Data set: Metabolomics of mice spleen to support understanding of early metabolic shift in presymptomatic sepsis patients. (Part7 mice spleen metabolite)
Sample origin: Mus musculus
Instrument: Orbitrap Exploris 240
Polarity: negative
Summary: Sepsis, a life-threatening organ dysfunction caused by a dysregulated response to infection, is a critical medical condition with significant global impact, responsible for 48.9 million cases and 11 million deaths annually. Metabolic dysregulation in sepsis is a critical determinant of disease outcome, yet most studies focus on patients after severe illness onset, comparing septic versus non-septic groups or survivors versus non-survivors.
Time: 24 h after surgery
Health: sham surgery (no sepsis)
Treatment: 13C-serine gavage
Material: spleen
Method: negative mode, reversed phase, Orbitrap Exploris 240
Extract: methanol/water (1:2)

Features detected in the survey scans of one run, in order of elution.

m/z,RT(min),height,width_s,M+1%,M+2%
341.993,2.33,1.6e5,3,-,-
285.942,2.33,1.5e5,3,-,-
405.899,2.33,1.3e5,4,16,-
290.987,2.33,1.3e5,4,-,-
238.948,2.33,1.3e5,4,-,-
717.884,2.33,1.2e5,3,37,19
326.964,2.33,9.7e4,4,-,-
554.951,2.33,9.5e4,3,-,-
225.921,2.33,9.5e4,3,-,-
440.038,2.33,9.3e4,3,-,-
613.051,2.33,9.3e4,3,-,-
264.013,2.33,9.3e4,4,-,-
334.977,2.33,9.2e4,3,-,-
237.940,2.33,8.9e4,3,-,-
229.937,2.33,8.2e4,6,-,-
405.028,2.33,8.2e4,3,-,-
296.923,2.33,8.1e4,3,-,-
431.989,2.33,8.0e4,3,-,-
439.905,2.33,7.6e4,3,-,-
413.002,2.33,7.2e4,3,-,-
440.022,2.33,7.0e4,3,-,-
408.989,2.33,6.9e4,3,-,-
399.019,2.33,6.5e4,3,-,-
300.935,2.33,6.3e4,3,-,-
449.910,2.33,6.1e4,4,-,-
459.211,2.33,6.0e4,16,24,-
143.952,2.33,5.9e4,5,-,-
542.950,2.33,5.6e4,3,-,-
305.944,2.33,5.5e4,5,-,-
282.937,2.34,3.2e5,5,-,-
162.839,2.34,3.1e5,5,-,-
102.949,2.34,2.7e5,14,-,-
272.909,2.34,2.5e5,6,-,-
614.838,2.34,1.3e5,5,34,17
164.836,2.34,1.1e5,5,-,-
310.882,2.34,1.1e5,5,-,-
308.885,2.34,1.0e5,5,-,-
349.868,2.34,7.3e4,16,-,-
183.848,2.34,6.4e4,6,-,-
160.842,2.36,3.3e5,6,-,-
155.874,2.36,2.5e5,6,-,-
360.953,2.36,1.8e5,5,-,-
157.872,2.36,1.6e5,6,-,-
126.881,2.36,1.6e5,6,-,-
276.139,2.36,1.3e5,3,-,-
406.959,2.36,8.7e4,5,-,-
350.925,2.36,7.6e4,5,-,-
373.209,2.37,7.0e4,5,-,-
129.936,2.40,4.3e5,4,-,-
144.923,2.40,2.0e5,4,-,-
235.076,2.40,1.6e5,4,11,-
173.926,2.40,1.6e5,5,-,-
119.908,2.40,1.3e5,3,-,-
85.947,2.40,1.3e5,4,-,-
171.947,2.40,9.4e4,4,-,-
293.885,2.40,9.2e4,6,-,-
101.934,2.40,8.7e4,4,-,-
272.173,2.40,8.4e4,4,-,-
265.890,2.40,8.0e4,6,-,-
134.895,2.40,7.3e4,4,-,-
115.921,2.40,6.8e4,4,-,-
99.926,2.40,5.7e4,4,-,-
137.899,2.42,4.7e5,13,-,-
116.929,2.42,2.9e5,64,-,-
123.902,2.42,1.5e5,11,-,-
275.919,2.42,6.8e4,7,-,-
252.916,2.42,6.3e4,7,-,-
141.912,2.43,7.0e4,22,-,-
229.083,2.44,8.0e4,11,-,-
229.874,2.45,2.2e5,86,-,-
126.881,2.45,1.7e5,4,-,-
180.973,2.45,7.9e4,43,-,-
257.914,2.46,7.6e4,88,-,-
344.866,2.46,6.7e4,16,-,-
238.858,2.46,5.5e4,6,-,-
89.024,2.48,4.2e5,12,-,-
160.842,2.48,3.7e5,6,-,-
162.839,2.48,3.6e5,6,3,29
102.949,2.48,2.7e5,11,-,-
180.900,2.48,1.4e5,108,-,-
403.105,2.48,1.2e5,4,28,-
128.878,2.48,1.1e5,7,-,-
256.955,2.48,9.9e4,9,-,-
187.861,2.48,9.5e4,6,-,-
183.848,2.48,8.8e4,6,-,-
358.107,2.48,7.6e4,5,-,-
393.076,2.48,7.2e4,3,-,-
189.858,2.48,6.3e4,6,-,-
102.934,2.48,6.1e4,7,-,-
185.845,2.48,5.9e4,5,-,-
359.996,2.48,5.8e4,5,-,-
172.868,2.49,8.7e4,9,-,-
219.845,2.51,2.2e5,86,-,-
221.842,2.51,1.4e5,86,-,-
231.871,2.51,8.3e4,86,-,-
197.808,2.52,1.4e5,35,-,-
242.115,2.52,8.3e4,5,14,-
189.871,2.55,1.5e5,33,-,-
119.908,2.55,1.1e5,5,-,-
100.934,2.56,4.9e5,4,-,-
